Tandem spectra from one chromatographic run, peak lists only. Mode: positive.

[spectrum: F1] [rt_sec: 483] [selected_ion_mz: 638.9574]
mass,relative abundance
80.9467,39.31
100.0449,48.71
101.0915,41.87
117.0925,100.00
133.0985,42.72
137.1377,38.45
140.0654,41.87
215.1510,49.56
233.1781,44.43
244.1691,51.27
262.7041,41.87
282.2026,49.56
291.2251,48.71
293.1732,45.29
295.1890,47.00
297.2842,97.41
310.2158,42.72
320.3104,42.72
328.7402,51.27
332.2566,46.14
357.7710,53.86
358.1998,46.14
358.9075,43.58
360.2646,70.95
419.2688,44.43
499.2903,65.82
506.3512,38.45
529.4356,51.27
619.9746,42.72
623.5089,40.16
628.9811,49.56
629.8140,39.31
630.4327,64.94
631.4764,40.16
634.0917,51.27
636.4523,42.72

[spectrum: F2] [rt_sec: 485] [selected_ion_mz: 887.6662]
mass,relative abundance
97.1002,41.94
102.0954,37.92
115.1097,66.94
115.1130,79.83
117.0891,100.00
118.0831,45.17
127.0747,50.83
159.1381,48.39
169.1023,37.08
173.1533,81.45
175.1347,42.75
207.1041,34.67
208.0952,33.06
217.1707,40.33
222.2388,50.00
231.1933,72.56
249.2066,53.22
257.1158,40.33
279.1720,44.36
307.2488,41.14
343.6696,35.47
347.2799,39.53
379.2501,35.47
407.2989,41.94
423.3208,40.33
465.3513,34.67
483.3663,35.47
515.3330,34.67
521.4070,41.94
537.0516,38.72
563.3535,43.55
619.9849,35.47
667.1245,33.06
714.8160,33.06
885.5974,33.06
885.7216,33.86

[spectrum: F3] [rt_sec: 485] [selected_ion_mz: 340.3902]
mass,relative abundance
224.2139,20.95
282.9379,14.62
316.1508,16.99
336.1417,2.37
340.3949,100.00

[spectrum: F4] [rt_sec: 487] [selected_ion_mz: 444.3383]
mass,relative abundance
87.9848,21.77
101.1016,36.05
115.0675,36.05
115.1073,33.32
116.1148,28.58
118.0939,33.32
127.1509,28.58
135.0829,31.97
173.1499,41.48
175.1328,63.23
184.8902,100.00
184.9767,8.84
185.1335,32.66
193.1159,38.77
202.1138,40.14
213.1642,29.23
218.0417,32.66
225.1586,7.48
233.1806,38.08
242.8478,27.21
247.1698,17.00
265.2547,37.40
276.2403,36.05
291.2074,31.97
297.1359,40.14
298.2231,40.14
306.8952,31.29
349.9706,20.40
425.3848,25.85
426.3899,34.68
427.2359,8.84
428.3625,21.77
442.3256,34.68
442.3698,21.77

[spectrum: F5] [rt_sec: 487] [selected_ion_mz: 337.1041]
mass,relative abundance
88.9796,54.15
149.0975,72.20
153.0238,38.88
158.9877,44.44
171.0857,52.78
175.1503,38.88
191.9023,51.37
239.1015,91.66
249.9969,100.00
268.9703,43.05
274.8378,86.10
285.3574,36.10
337.1073,62.49

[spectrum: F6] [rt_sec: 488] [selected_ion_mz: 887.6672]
mass,relative abundance
101.0933,26.61
115.1118,52.69
117.0871,41.38
133.0893,28.56
140.0631,30.05
164.9556,31.03
172.8627,24.13
173.1171,28.08
173.1529,29.57
174.1569,24.13
175.1346,25.61
177.1051,27.59
231.1926,100.00
232.1983,23.65
233.9528,28.08
234.1870,27.10
276.2102,31.03
284.8234,34.99
286.8366,30.54
289.2383,28.08
291.2166,30.54
316.2248,37.94
327.2317,30.54
330.2088,29.57
331.8509,25.12
347.2769,26.10
349.2455,25.12
365.2837,26.61
378.8511,29.57
405.3293,43.85
422.1147,23.65
425.2163,30.54
454.1960,25.12
525.3359,25.61
598.4353,33.98
857.8997,27.10

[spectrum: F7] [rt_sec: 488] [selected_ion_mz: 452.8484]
mass,relative abundance
81.0319,40.11
81.0683,23.73
97.1021,29.37
99.0808,29.37
115.0717,33.33
115.1123,97.17
115.1335,32.76
117.0906,100.00
172.9733,28.25
173.1535,74.02
175.1292,23.17
175.1501,34.47
175.2212,22.60
176.1302,35.03
184.8870,22.60
185.8915,28.81
213.1379,38.43
214.1491,26.56
219.0172,27.69
231.1943,29.93
232.2077,31.08
234.1718,35.03
239.1473,25.42
249.2366,53.12
271.1523,25.98
289.2996,25.42
291.2132,25.42
301.1411,23.17
309.2291,27.69
359.7704,28.25
365.3117,34.47
371.2477,24.85
388.2962,32.20
403.2805,25.98
451.3112,28.81

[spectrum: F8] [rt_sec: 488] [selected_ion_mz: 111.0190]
mass,relative abundance
88.0052,48.22
92.9476,26.93
97.0101,32.59
99.5075,57.42
99.5345,70.90
100.5067,50.34
108.5152,100.00
109.5174,60.99

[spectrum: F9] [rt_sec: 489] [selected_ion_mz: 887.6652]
mass,relative abundance
99.0788,18.40
115.0737,13.79
115.1112,20.12
117.0889,13.22
123.1169,19.54
141.0670,16.09
173.1117,16.66
173.1510,100.00
182.9003,12.93
231.1976,70.41
232.1939,18.10
233.1791,16.38
250.2165,14.07
286.2609,16.38
289.2427,13.79
291.2149,25.29
332.3251,17.81
336.8450,14.66
347.2692,12.93
348.2799,13.79
395.2367,13.79
409.2906,13.50
423.3037,15.23
465.3634,14.07
481.3702,15.52
483.3392,27.00
512.2546,13.22
521.4061,14.66
575.3627,16.09
658.4997,13.50
752.6670,16.96
764.9332,14.07
772.7272,14.94
788.6013,14.94
848.5211,14.07
884.5077,14.37

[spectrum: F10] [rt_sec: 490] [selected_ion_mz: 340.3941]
mass,relative abundance
123.1169,10.80
128.9503,11.66
223.0869,10.37
235.0943,8.86
252.8776,7.13
261.2439,4.75
263.1624,9.94
276.9208,12.96
278.2059,10.37
307.1524,12.31
338.1013,2.81
338.3462,12.52
340.3936,100.00

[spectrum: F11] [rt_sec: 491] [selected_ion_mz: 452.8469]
mass,relative abundance
109.0971,43.95
115.1095,100.00
117.0860,28.03
123.1147,31.84
137.1314,37.57
151.1481,48.41
165.0831,33.13
169.0969,29.93
173.1544,68.16
174.1333,27.39
175.1316,33.13
189.1252,28.66
191.1839,28.66
214.1547,47.14
227.1762,26.76
231.2180,38.84
233.1809,26.12
245.1888,31.20
251.1773,28.66
259.2140,26.12
268.9633,45.85
285.2931,28.03
287.8271,29.30
297.2245,35.67
299.0334,36.30
305.0031,32.50
305.8195,29.30
311.1756,28.66
326.1571,24.84
327.2207,24.21
347.2643,31.84
353.2616,25.49
357.6579,26.12
367.2632,31.84
435.3268,36.30
450.3739,29.93

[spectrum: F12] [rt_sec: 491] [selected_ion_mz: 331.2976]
mass,relative abundance
89.0864,26.17
113.0736,18.23
147.0749,31.79
148.0820,21.03
149.0626,100.00
149.0997,27.10
161.1983,14.49
164.1063,20.56
177.1208,21.50
185.1332,20.56
239.8702,14.95
254.8668,15.89
256.1951,20.56
265.2563,25.71
281.2514,15.42
284.8132,18.69
290.0675,16.36
295.1854,28.98
313.2944,20.56
324.9018,10.28
329.1979,23.83

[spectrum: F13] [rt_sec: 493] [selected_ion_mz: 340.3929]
mass,relative abundance
136.0805,3.98
155.1039,5.36
190.9012,12.11
247.1947,4.32
304.1639,8.13
335.1510,5.71
337.0206,7.79
340.3926,100.00

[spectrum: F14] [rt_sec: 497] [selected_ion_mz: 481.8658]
mass,relative abundance
76.0733,40.67
104.9513,44.92
115.0781,63.57
115.1101,55.08
117.0930,100.00
133.0837,35.60
140.0631,32.20
143.0741,44.92
149.0562,90.67
159.1530,36.45
171.0622,33.89
173.1517,84.77
175.1352,78.81
176.1359,48.32
184.8927,72.90
193.1158,31.35
209.1229,51.71
225.1465,40.67
233.1751,32.20
239.1443,57.62
291.2206,66.94
293.2761,34.74
323.9532,41.53
338.8074,42.38
357.3463,31.35
376.3403,44.92
425.3148,33.06
444.3616,42.38
447.0266,33.89
463.3881,50.00
464.3979,47.46
465.3297,35.60
465.3998,32.20
466.4023,44.07
475.3099,40.67
480.2766,40.67

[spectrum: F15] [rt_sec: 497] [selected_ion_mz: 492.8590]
mass,relative abundance
81.0312,21.24
101.0920,21.90
108.0883,17.65
111.0996,26.81
115.1102,100.00
117.0901,71.24
135.1152,16.66
137.0097,18.63
157.0983,21.57
173.1552,46.41
175.1347,24.18
176.1301,21.24
185.1323,46.73
193.1435,20.26
214.1584,46.41
230.1675,19.29
231.1953,35.62
243.1823,19.29
262.2187,19.29
272.1992,19.93
280.1792,23.85
290.2303,17.65
291.2473,16.99
291.7258,16.99
299.7320,19.29
326.8328,17.32
357.1284,17.65
357.2900,23.54
405.3088,19.60
429.2781,31.37
482.3745,22.55
484.3478,30.71
484.8314,17.32
485.3480,19.60
485.8562,21.90
492.8527,19.60

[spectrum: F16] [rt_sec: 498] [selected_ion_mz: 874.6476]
mass,relative abundance
86.9213,21.22
115.1085,21.22
116.1126,12.46
173.1509,21.22
177.1025,14.14
189.1582,20.20
226.9488,14.82
227.1944,15.15
233.1749,14.82
267.1930,14.14
282.8242,15.82
301.2137,17.18
311.2982,14.48
311.3103,20.54
312.3073,15.15
371.2518,14.48
380.7458,13.46
438.3271,15.15
440.3062,13.81
478.7661,18.86
546.2629,20.54
547.1600,17.85
603.5478,13.81
649.4415,13.13
675.4011,14.82
675.4630,16.50
708.7643,16.50
743.1270,20.20
793.0803,13.46
845.6410,14.82
867.1362,15.82
871.0862,17.18
871.5615,13.13
872.0018,16.50
872.0428,16.50
874.6457,100.00

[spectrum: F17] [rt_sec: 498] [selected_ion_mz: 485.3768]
mass,relative abundance
81.0487,56.69
101.0595,33.08
101.0975,37.01
115.1094,87.40
116.1104,44.09
117.0898,54.35
118.0982,52.73
173.1515,100.00
174.1561,35.42
175.1304,77.93
175.1581,50.39
177.1501,51.17
184.8874,47.24
185.1332,53.56
193.1186,39.38
212.1813,55.13
228.9778,33.08
231.1971,33.86
243.1770,45.68
249.2085,36.23
273.1792,43.31
281.0017,36.23
284.8011,29.13
291.2120,35.42
304.1327,35.42
311.2243,45.68
349.2549,42.53
370.7846,34.64
371.2441,39.38
427.3097,40.16
429.2844,37.01
430.7850,37.79
482.4094,51.17
483.3224,31.49
483.3608,84.23
485.3737,96.83

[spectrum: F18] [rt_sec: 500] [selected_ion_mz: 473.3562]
mass,relative abundance
87.9641,12.94
115.1123,27.44
117.0906,100.00
123.9388,14.12
149.1265,18.82
151.0724,19.21
173.1567,24.32
175.1154,25.88
175.1330,72.17
176.1380,29.03
181.1731,27.83
196.9384,26.27
200.9508,21.18
205.2001,16.47
208.9389,23.54
211.1486,18.04
217.0299,11.37
233.1670,20.00
233.1799,18.04
233.1909,24.32
234.1777,14.51
250.8774,24.71
259.1340,12.55
305.2636,17.26
307.2501,21.57
333.1593,12.16
338.0977,13.72
338.8475,20.79
358.7416,12.16
367.2633,16.08
369.8356,16.47
407.2904,14.90
455.3701,12.55
471.2357,16.47
471.3307,14.90
471.3725,16.08

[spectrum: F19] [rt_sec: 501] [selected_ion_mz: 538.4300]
mass,relative abundance
89.0582,39.31
114.1055,18.32
124.0739,26.71
128.1569,19.08
128.9639,16.03
133.0824,25.56
133.9760,22.90
134.0887,20.23
165.9297,29.00
173.1568,18.32
178.1382,21.75
181.0527,18.70
205.1061,18.70
213.2452,23.67
247.0350,21.00
247.1632,15.27
267.0952,23.28
283.1717,24.05
287.1429,24.05
311.1667,16.03
332.2491,17.55
354.0130,24.05
369.7935,21.75
376.8492,24.43
389.1897,15.65
443.2766,16.41
444.2942,29.00
453.9331,14.88
461.6957,21.37
463.3032,16.80
490.9210,15.27
493.3989,48.85
494.4004,20.23
508.7692,20.23
535.3568,17.55
538.4267,100.00

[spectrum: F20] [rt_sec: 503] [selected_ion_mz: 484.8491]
mass,relative abundance
81.0290,44.43
110.9425,42.85
115.1126,100.00
117.0887,88.09
119.0897,30.96
173.1525,50.78
174.1668,57.13
175.1265,42.07
175.1660,30.15
185.1442,38.89
187.0697,37.30
203.1579,38.89
214.1463,57.96
215.1540,36.50
225.9168,30.96
231.2122,53.96
233.1739,58.74
249.1237,29.37
291.2099,49.19
304.8056,36.50
307.2503,47.61
311.2197,38.09
324.2002,48.41
327.2103,46.02
350.3015,30.96
358.2676,31.74
369.2512,36.50
382.7655,43.65
415.1475,35.72
421.7637,37.30
427.3097,48.41
445.2967,32.54
446.4427,45.24
466.6730,30.96
482.8112,55.57
484.8489,61.91

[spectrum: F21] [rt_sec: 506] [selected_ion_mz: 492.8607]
mass,relative abundance
90.9779,66.65
115.1140,85.69
117.0905,73.83
121.1068,69.04
145.1213,84.52
151.1073,58.35
173.1504,100.00
174.1589,94.04
185.1223,72.61
214.1519,69.04
216.1491,78.56
219.1463,91.65
231.1943,73.83
234.1716,67.87
243.1688,77.39
246.2419,96.44
269.7135,71.44
272.6991,75.00
301.1614,70.21
301.2097,66.65
311.2000,55.96
330.7432,67.87
337.1952,86.91
352.8057,54.79
388.1391,78.56
388.2331,61.91
405.3306,76.17
413.1968,54.79
429.2713,63.09
465.3718,61.91
477.4113,71.44
481.0429,54.79
485.3472,77.39
491.2687,55.96

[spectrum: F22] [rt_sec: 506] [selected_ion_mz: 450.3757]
mass,relative abundance
133.0846,35.30
145.0974,47.90
149.0570,30.25
168.0025,41.19
179.0919,60.50
184.2065,36.96
184.8914,67.24
185.8858,37.82
194.1196,23.54
195.1201,53.76
201.0549,33.62
205.1002,43.70
206.0408,37.82
211.0849,44.53
222.8641,70.61
223.1194,40.33
240.1534,38.65
243.9482,47.90
247.1224,68.90
268.1422,35.30
273.9580,28.56
299.2945,42.02
300.8096,29.42
309.0470,37.82
384.8133,29.42
405.3571,100.00
405.4146,58.84
406.1555,31.93
406.3458,62.21
407.3382,30.25
433.3601,36.96
433.3958,65.53
433.4455,43.70
434.3693,40.33
448.2961,29.42
450.3802,42.02

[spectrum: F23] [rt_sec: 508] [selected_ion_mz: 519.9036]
mass,relative abundance
92.8881,46.09
115.1108,48.05
115.1272,37.67
117.0910,44.17
159.1027,36.35
162.9065,36.35
173.1510,100.00
175.1309,27.93
211.0937,33.11
214.1547,45.46
215.1362,31.81
228.1330,34.42
230.1371,32.47
231.2037,50.00
243.1749,54.54
255.2286,35.72
256.2396,27.93
265.1138,33.76
269.0481,38.96
272.1960,40.92
284.2632,34.42
285.2461,29.22
286.2441,31.18
289.2351,28.56
299.2603,35.06
349.2638,31.18
381.3312,34.42
430.2936,32.47
442.2600,37.67
453.3445,29.86
475.3744,33.76
483.3501,30.52
483.3797,29.22
499.1254,62.35
513.3688,33.11
517.4328,28.56

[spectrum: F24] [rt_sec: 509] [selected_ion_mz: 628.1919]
mass,relative abundance
117.0936,22.07
167.0530,29.10
175.1449,22.53
195.1405,27.71
217.1209,27.71
221.1347,29.57
225.0414,24.41
241.0851,21.59
266.9721,29.10
268.9801,24.41
280.2691,21.13
285.0074,48.36
285.2397,27.22
286.0167,22.53
296.2181,30.52
297.0781,21.59
299.0629,40.84
300.0605,25.34
311.2180,21.59
355.0661,100.00
357.0571,42.26
359.0322,22.53
359.3295,21.13
361.0192,23.47
371.1043,96.24
371.3475,21.13
372.0972,25.34
373.0825,25.34
380.7885,24.88
445.1434,30.05
446.1109,27.22
559.4016,21.59
565.2186,20.65
607.9316,23.01
625.4813,24.41
626.4744,56.79

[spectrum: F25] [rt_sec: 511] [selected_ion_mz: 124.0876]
mass,relative abundance
123.0908,20.37
124.0343,11.11
124.0881,100.00
124.1871,26.86

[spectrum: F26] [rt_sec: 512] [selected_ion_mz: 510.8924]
mass,relative abundance
81.0298,10.89
82.0361,12.50
102.0996,11.25
115.0727,23.75
115.1121,100.00
116.1160,12.50
117.0900,54.98
173.1524,93.21
174.1558,22.14
175.1329,59.28
175.1563,10.71
185.1278,22.14
194.1480,11.07
214.1548,19.82
226.0935,11.25
231.1976,46.24
233.1772,45.19
234.1753,18.03
243.1707,13.22
249.2055,19.47
250.2123,11.79
251.1820,25.17
270.2273,11.79
283.1770,11.61
289.2382,18.40
307.2418,20.53
347.2762,11.79
365.2886,18.57
370.2649,10.53
371.2333,12.32
405.3227,16.43
429.2881,20.90
463.3584,11.61
465.3507,15.00
508.5823,12.68

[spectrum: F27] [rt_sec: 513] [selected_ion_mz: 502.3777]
mass,relative abundance
104.9657,37.08
108.0823,36.43
115.0804,29.81
115.1143,100.00
117.0921,87.40
153.0880,58.30
167.0125,37.74
173.1524,62.26
175.1305,91.41
184.8876,35.11
194.1009,36.43
230.8983,39.75
233.1681,51.66
233.1907,25.83
250.1921,36.43
279.6908,37.74
291.2206,28.47
293.2255,25.83
309.2332,32.45
312.2539,26.49
313.2841,31.13
340.8529,34.45
347.7988,33.11
363.2030,31.13
376.8194,27.81
436.4029,27.81
436.7102,31.79
441.3462,37.74
443.9573,33.11
465.2190,29.15
476.8419,31.79
480.3733,28.47
499.3667,25.83
499.4333,30.47
500.3604,31.13
500.4023,25.83

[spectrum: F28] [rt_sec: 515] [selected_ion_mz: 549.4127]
mass,relative abundance
89.0611,88.45
97.0984,34.01
98.1020,40.81
115.0804,44.89
115.9655,51.03
133.0822,61.91
135.0830,42.17
141.1595,32.65
175.0610,36.06
177.1051,37.42
197.1197,40.15
221.1350,42.17
230.1497,42.17
242.8387,42.17
251.1614,36.73
258.9330,32.65
264.2316,44.89
273.1664,46.95
303.0974,33.34
328.7516,32.65
337.3167,40.15
338.9690,32.65
352.8030,46.25
406.2609,38.09
419.2043,36.73
429.3041,31.98
430.0308,46.25
498.1146,34.70
537.5082,42.17
540.9040,100.00
541.3925,59.19
541.8975,37.42
543.2755,46.95
543.3788,70.74
543.8919,35.37
547.3882,35.37

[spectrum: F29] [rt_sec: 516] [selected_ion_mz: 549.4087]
mass,relative abundance
89.0528,64.78
102.0653,57.41
109.0640,60.17
115.1166,44.42
133.0856,100.00
134.1143,37.04
135.0983,38.87
146.0956,69.44
166.1041,41.66
177.1155,48.14
183.0863,45.35
194.1035,44.42
243.2104,48.14
270.9988,47.21
276.1478,50.93
278.1633,42.59
298.1751,65.71
308.8905,59.24
342.9221,43.52
356.2689,56.48
367.3249,38.87
385.3682,43.52
410.1445,46.28
416.8711,53.69
428.9883,54.62
453.9382,47.21
484.3635,43.52
499.3708,37.94
538.0012,49.07
539.4870,39.80
540.8997,53.69
541.4069,97.21
545.3484,37.04
546.4584,51.83

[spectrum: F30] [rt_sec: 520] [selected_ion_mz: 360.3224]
mass,relative abundance
105.0348,54.35
128.0828,28.34
149.0149,44.87
151.1141,55.13
163.0729,60.64
163.1046,48.83
184.8846,37.01
190.8983,29.93
208.9189,43.31
218.2118,44.87
220.7505,27.56
226.9517,54.35
229.1402,27.56
239.0060,37.79
278.0138,26.78
282.0056,38.57
289.0833,4.72
293.7358,51.17
296.3309,37.79
319.0450,41.72
343.8611,26.78
349.3682,11.81
356.2873,11.81
360.3193,100.00

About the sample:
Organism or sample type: Homo sapiens
Instrument: maXis
Clinical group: healthy
Material: skin swab, Face
Time: week 9
Method: C18 positive ESI, maXis Q-TOF
Treatment: personal products resumed
Data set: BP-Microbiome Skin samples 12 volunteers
